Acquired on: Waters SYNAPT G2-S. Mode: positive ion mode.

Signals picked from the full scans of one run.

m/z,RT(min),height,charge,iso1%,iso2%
135.991,0.28,1.3e2,-,-,-
194.953,0.28,9.3e1,-,-,-
301.072,0.31,3.8e2,-,-,-
185.091,0.39,1.9e2,-,-,-
332.090,0.72,1.8e3,-,-,-
204.084,0.78,2.0e3,-,-,-
114.090,0.78,1.9e3,-,-,-
184.094,0.78,1.7e3,-,-,-
142.937,0.86,1.8e3,-,-,-
158.911,0.86,1.4e3,-,-,-
309.078,0.86,3.4e2,-,-,-
349.136,0.92,1.0e3,-,-,-
229.095,0.92,7.9e2,-,-,-
230.079,0.92,7.6e2,-,-,-
250.090,0.92,6.1e2,-,-,-
299.929,0.92,6.0e2,-,-,-
341.023,0.92,4.2e2,-,-,-
347.027,0.92,3.7e2,-,-,-
157.012,1.00,1.8e3,-,-,-
197.003,1.00,1.5e3,-,-,-
404.992,1.00,1.3e3,-,-,-
353.080,1.00,1.3e3,-,-,-
168.028,1.00,1.3e3,-,-,-
173.960,1.00,1.0e3,-,-,-
385.114,1.00,9.1e2,-,-,-
124.990,1.00,8.1e2,-,-,-
111.007,1.00,7.2e2,-,-,-
186.990,1.00,6.7e2,-,-,-
236.014,1.00,6.4e2,-,-,-
271.105,1.00,5.5e2,-,-,-
168.978,1.00,4.7e2,-,-,-
171.148,1.00,4.7e2,-,-,-
181.094,1.06,1.9e3,-,-,-
367.060,1.06,1.3e3,-,-,-
230.099,1.06,1.1e3,-,-,-
218.985,1.06,7.0e2,-,-,-
180.100,1.14,1.5e3,-,-,-
267.073,1.14,1.0e3,-,-,-
227.138,1.14,8.6e2,-,-,-
280.088,1.14,6.3e2,-,-,-
177.051,1.14,2.9e2,-,-,-
157.070,1.19,1.8e3,-,-,-
270.106,1.19,1.4e3,-,-,-
253.113,1.19,8.5e2,-,-,-
156.980,1.19,6.8e2,-,-,-
245.158,1.25,1.5e3,-,-,-
222.034,1.25,1.2e3,-,-,-
273.055,1.25,1.0e3,-,-,-
287.097,1.25,9.9e2,-,-,-
274.162,1.25,8.2e2,-,-,-
159.955,1.25,8.2e2,-,-,-
144.990,1.25,6.1e2,-,-,-
164.105,1.25,6.1e2,-,-,-
167.082,1.25,5.9e2,-,-,-
176.032,1.25,5.4e2,-,-,-
136.930,1.33,1.8e3,-,-,-
260.055,1.33,1.7e3,-,-,-
129.054,1.33,1.7e3,-,-,-
384.183,1.33,1.1e3,-,-,-
185.040,1.33,9.9e2,-,-,-
156.136,1.33,7.0e2,-,-,-
176.066,1.33,5.0e2,-,-,-
357.100,1.39,8.7e2,-,-,-
234.083,1.39,6.4e2,-,-,-
379.081,1.39,5.7e2,-,-,-
187.124,1.39,3.0e2,-,-,-
118.919,1.39,2.5e2,-,-,-
341.044,1.47,1.5e3,-,-,-
140.080,1.47,1.5e3,-,-,-
112.075,1.47,1.2e3,-,-,-
124.989,1.47,8.2e2,-,-,-
122.058,1.47,4.3e2,-,-,-
232.061,1.52,2.2e3,-,-,-
251.134,1.52,1.9e3,-,-,-
359.032,1.52,1.8e3,-,-,-
243.070,1.52,9.5e2,-,-,-
141.957,1.52,5.1e2,-,-,-
182.995,1.52,5.0e2,-,-,-
164.985,1.52,4.6e2,-,-,-
180.979,1.60,1.7e3,-,-,-
137.986,1.60,9.1e2,-,-,-
244.059,1.60,8.7e2,-,-,-
215.099,1.60,6.7e2,-,-,-
126.970,1.60,3.4e2,-,-,-
195.075,1.66,1.6e3,-,-,-
152.055,1.72,2.2e3,-,-,-
303.068,1.80,2.1e3,-,-,-
138.090,1.80,1.8e3,-,-,-
140.069,1.80,1.8e3,-,-,-
316.093,1.80,1.8e3,-,-,-
222.075,1.80,1.3e3,-,-,-
237.084,1.80,1.3e3,-,-,-
229.065,1.80,1.2e3,-,-,-
240.120,1.86,1.9e3,-,-,-
178.084,1.86,1.5e3,-,-,-
230.078,1.86,1.3e3,-,-,-
288.085,1.86,1.3e3,-,-,-
126.054,1.86,9.8e2,-,-,-
215.137,1.94,2.2e3,-,-,-
226.103,1.94,2.2e3,-,-,-
176.069,1.94,2.2e3,-,-,-
283.072,1.94,2.0e3,-,-,-
222.110,1.94,1.8e3,-,-,-
292.116,1.94,1.3e3,-,-,-
206.079,1.94,1.3e3,-,-,-
274.089,1.94,1.3e3,-,-,-
232.094,1.94,1.2e3,-,-,-
259.075,1.94,1.2e3,-,-,-
413.100,1.94,1.1e3,-,-,-
378.074,1.94,1.0e3,-,-,-
383.090,1.94,1.0e3,-,-,-
236.125,1.94,1.0e3,-,-,-
117.069,2.00,2.0e3,-,-,-
139.038,2.00,2.0e3,-,-,-
122.026,2.00,1.8e3,-,-,-
111.043,2.00,1.7e3,-,-,-
145.063,2.00,1.3e3,-,-,-
253.065,2.00,1.2e3,-,-,-
234.072,2.00,9.2e2,-,-,-
183.063,2.08,1.7e3,-,-,-
567.122,2.08,1.6e3,-,-,-
279.090,2.08,1.6e3,-,-,-
439.116,2.08,1.6e3,-,-,-
223.106,2.08,1.6e3,-,-,-
210.073,2.08,1.5e3,-,-,-
312.147,2.08,1.1e3,-,-,-
131.084,2.14,1.8e3,-,-,-
205.045,2.14,1.8e3,-,-,-
227.136,2.14,1.7e3,-,-,-
301.115,2.14,1.7e3,-,-,-
121.063,2.14,1.5e3,-,-,-
211.129,2.14,1.5e3,-,-,-
123.079,2.14,1.2e3,-,-,-
443.147,2.19,1.7e3,-,-,-
355.095,2.19,1.6e3,-,-,-
205.120,2.19,1.4e3,-,-,-
441.132,2.19,1.3e3,-,-,-
369.111,2.19,1.2e3,-,-,-
346.128,2.19,1.2e3,-,-,-
163.110,2.19,1.1e3,-,-,-
293.096,2.33,2.0e3,-,-,-
353.153,2.33,2.0e3,-,-,-
267.081,2.33,1.7e3,-,-,-
290.192,2.33,1.6e3,-,-,-
286.107,2.33,8.8e2,-,-,-
306.132,2.42,2.2e3,-,-,-
365.116,2.42,2.0e3,-,-,-
295.149,2.42,1.6e3,-,-,-
351.137,2.42,1.5e3,-,-,-
443.183,2.42,1.3e3,-,-,-
161.094,2.42,1.2e3,-,-,-
207.136,2.47,2.2e3,-,-,-
311.143,2.47,2.2e3,-,-,-
305.095,2.47,2.1e3,-,-,-
249.108,2.47,2.1e3,-,-,-
253.102,2.47,1.4e3,-,-,-
453.167,2.47,1.1e3,-,-,-
291.117,2.47,9.7e2,-,-,-
215.105,2.47,6.5e2,-,-,-
247.092,2.55,2.1e3,-,-,-
133.063,2.55,1.9e3,-,-,-
121.100,2.55,1.8e3,-,-,-
290.136,2.55,1.7e3,-,-,-
261.070,2.55,1.6e3,-,-,-
151.110,2.55,1.5e3,-,-,-
199.093,2.55,1.4e3,-,-,-
177.089,2.55,1.2e3,-,-,-
237.146,2.55,1.0e3,-,-,-
219.135,2.55,9.5e2,-,-,-
245.076,2.55,7.5e2,-,-,-
175.074,2.55,7.0e2,-,-,-
139.111,2.55,5.9e2,-,-,-
470.197,2.61,2.1e3,1,48,-
172.974,2.61,2.0e3,-,-,-
277.104,2.61,1.9e3,-,-,-
199.144,2.61,1.9e3,-,-,-
189.052,2.61,1.9e3,-,-,-
201.109,2.61,1.5e3,-,-,-
109.100,2.61,1.0e3,-,-,-
237.108,2.61,1.0e3,-,-,-
445.163,2.67,2.1e3,-,-,-
302.097,2.67,2.0e3,-,-,-
373.143,2.67,1.7e3,-,-,-
479.111,2.67,1.4e3,-,-,-
175.110,2.67,1.3e3,-,-,-
203.067,2.67,1.0e3,-,-,-
335.141,2.67,8.1e2,-,-,-
179.068,2.75,1.6e3,-,-,-
279.091,2.75,1.4e3,-,-,-
171.115,2.75,5.1e2,-,-,-
480.180,2.81,2.0e3,-,-,-
276.122,2.81,6.5e2,-,-,-
293.133,2.89,2.0e3,-,-,-
235.092,2.89,1.6e3,-,-,-
326.134,2.89,1.4e3,-,-,-
283.148,2.89,9.2e2,-,-,-
297.164,2.89,7.0e2,-,-,-
370.125,2.95,1.5e3,-,-,-
201.162,2.95,1.3e3,-,-,-
219.171,2.95,1.2e3,-,-,-
